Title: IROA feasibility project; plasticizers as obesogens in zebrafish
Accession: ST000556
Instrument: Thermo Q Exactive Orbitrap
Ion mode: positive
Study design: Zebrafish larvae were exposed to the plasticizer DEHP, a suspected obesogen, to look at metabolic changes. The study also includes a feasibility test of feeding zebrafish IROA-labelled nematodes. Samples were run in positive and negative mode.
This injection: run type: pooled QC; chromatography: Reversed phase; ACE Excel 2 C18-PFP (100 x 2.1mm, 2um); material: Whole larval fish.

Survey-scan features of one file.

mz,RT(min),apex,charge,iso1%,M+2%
155.013,7.93,4.4e5,1,4,-
173.023,7.93,2.6e5,-,-,-
162.055,7.93,2.5e5,-,-,-
148.034,7.93,2.3e5,-,-,-
259.039,7.93,2.1e5,1,13,-
139.028,7.93,2.0e5,-,-,-
171.049,7.93,1.7e5,2,19,-
150.536,7.94,1.0e6,2,12,-
379.202,7.94,3.3e5,2,40,-
199.038,7.94,1.5e5,-,-,-
241.565,7.94,2.0e5,2,34,-
287.099,7.95,1.2e6,1,14,2
416.213,7.95,1.3e5,1,22,-
172.549,7.95,1.1e6,2,16,-
181.555,7.95,7.7e5,2,17,-
268.154,7.95,7.7e5,1,14,-
193.063,7.95,4.7e5,2,16,-
130.050,7.95,3.7e5,1,5,-
170.047,7.95,1.7e5,2,14,-
91.054,7.95,1.5e5,-,-,-
245.185,7.96,9.5e5,1,14,-
172.006,7.96,1.7e5,-,-,-
216.138,7.97,4.9e5,1,15,-
208.133,7.97,1.8e5,1,14,-
328.233,7.97,1.4e5,1,18,-
201.112,7.97,6.3e5,1,11,-
219.122,7.97,2.7e5,1,10,-
183.101,7.97,2.2e5,1,12,-
149.552,7.97,2.1e5,-,-,-
285.100,7.97,2.1e5,1,15,-
446.259,7.97,1.9e5,1,18,-
267.121,7.97,1.8e5,1,15,-
253.580,7.97,1.5e5,2,31,-
241.105,7.97,1.4e5,1,14,-
155.070,7.98,4.9e5,1,8,-
127.075,7.98,1.7e5,-,-,-
269.125,7.98,1.3e6,1,16,2
163.057,7.98,8.8e5,2,12,-
142.544,7.98,7.7e5,-,-,-
111.044,7.98,3.3e5,1,8,-
114.128,7.99,5.6e5,1,8,-
188.070,7.99,5.5e5,1,12,-
129.055,7.99,4.7e5,1,5,-
222.133,7.99,3.4e5,1,10,-
250.164,7.99,1.8e5,1,16,-
515.264,7.99,1.7e5,1,30,-
101.060,7.99,1.6e5,-,-,-
140.041,7.99,1.6e5,-,-,-
459.278,7.99,1.6e5,1,24,-
224.080,7.99,1.4e5,2,26,-
476.304,7.99,7.4e5,1,22,5
134.060,7.99,4.6e5,1,9,-
192.105,7.99,2.3e5,-,-,-
334.016,7.99,2.0e5,1,16,-
481.262,7.99,1.9e5,1,22,-
133.052,7.99,1.8e5,-,-,-
292.990,7.99,1.5e5,1,15,-
132.044,8.00,3.0e5,-,-,-
213.112,8.00,3.2e5,1,14,-
250.063,8.00,3.0e5,1,13,-
152.070,8.01,2.0e5,1,10,-
141.091,8.03,3.6e5,1,7,-
149.023,8.03,2.7e5,1,10,-
267.120,8.03,2.3e5,1,14,-
155.118,8.03,9.1e5,1,8,1
139.075,8.03,7.1e5,1,7,-
177.100,8.03,2.5e5,1,8,-
246.169,8.04,1.1e6,1,11,1
155.107,8.04,2.0e5,1,9,-
91.027,8.04,1.0e6,-,-,-
265.154,8.04,2.0e5,1,16,-
239.088,8.04,2.0e5,1,11,-
229.146,8.04,1.8e5,1,20,-
137.096,8.04,1.5e5,-,-,-
174.113,8.05,4.6e5,1,9,-
128.107,8.05,2.7e5,1,7,-
199.987,8.05,2.4e5,-,-,-
243.133,8.06,2.9e5,1,12,-
227.128,8.07,2.9e5,-,-,-
211.143,8.07,2.1e5,1,12,-
129.091,8.07,1.8e5,-,-,-
245.138,8.07,1.7e5,1,15,-
89.507,8.08,2.0e5,-,-,-
140.068,8.08,9.9e5,1,6,-
163.057,8.09,5.6e5,2,15,-
129.055,8.09,3.5e5,1,5,-
160.096,8.09,1.4e5,-,-,-
151.549,8.10,1.1e6,2,12,-
215.075,8.10,2.9e5,2,20,-
162.038,8.10,1.4e5,-,-,-
163.132,8.10,1.4e5,-,-,-
395.168,8.10,9.1e5,1,19,4
206.070,8.10,9.1e5,2,25,-
218.138,8.10,6.8e5,1,11,-
133.538,8.10,5.9e5,-,-,-
105.070,8.10,4.3e5,1,8,-
143.045,8.10,3.8e5,-,-,-
95.086,8.10,2.2e5,-,-,-
417.149,8.10,1.9e5,1,21,-
111.541,8.10,1.8e5,-,-,-
